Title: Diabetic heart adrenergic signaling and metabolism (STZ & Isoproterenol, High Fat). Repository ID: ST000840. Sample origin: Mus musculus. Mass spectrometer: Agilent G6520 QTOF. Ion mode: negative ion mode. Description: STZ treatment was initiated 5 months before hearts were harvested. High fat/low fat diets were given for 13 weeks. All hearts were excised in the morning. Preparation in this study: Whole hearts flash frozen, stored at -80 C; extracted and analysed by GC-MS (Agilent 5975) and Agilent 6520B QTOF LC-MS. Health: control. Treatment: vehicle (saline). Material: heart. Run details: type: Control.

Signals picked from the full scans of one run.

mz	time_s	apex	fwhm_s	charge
443.111	759	1.6e3	102	-
165.031	759	1.1e3	8	-
154.052	759	9.7e2	15	-
222.874	760	1.6e3	83	-
270.830	760	1.1e3	31	-
765.496	760	9.9e2	46	-
432.714	761	1.2e3	52	-
201.051	761	9.9e2	15	-
111.014	761	8.3e2	12	-
276.839	762	3.0e3	77	-
191.057	762	9.6e2	7	-
134.885	762	8.9e2	15	-
221.014	762	8.4e2	24	-
370.735	763	1.2e3	45	-
434.714	763	9.5e2	50	-
294.806	764	3.7e3	95	-
862.433	764	1.9e3	119	-
384.709	764	8.3e2	17	-
846.460	764	7.9e2	12	-
312.779	765	1.5e3	25	-
820.537	765	1.0e3	51	-
94.974	765	9.9e2	75	-
414.743	765	8.5e2	27	-
352.766	766	1.9e3	74	-
350.769	766	1.8e3	67	-
374.754	766	1.4e3	8	-
212.862	766	1.4e3	81	-
416.742	766	1.1e3	76	-
489.251	766	1.1e3	33	-
336.794	766	9.4e2	5	-
310.779	767	2.5e3	68	-
188.894	767	1.7e3	18	-
959.939	767	1.2e3	298	-
414.749	767	9.8e2	31	-
131.073	767	9.5e2	27	-
154.051	767	7.9e2	18	-
441.112	768	3.5e3	112	-
196.912	768	1.5e3	25	-
433.279	769	8.3e2	4	-
238.847	770	2.9e3	83	-
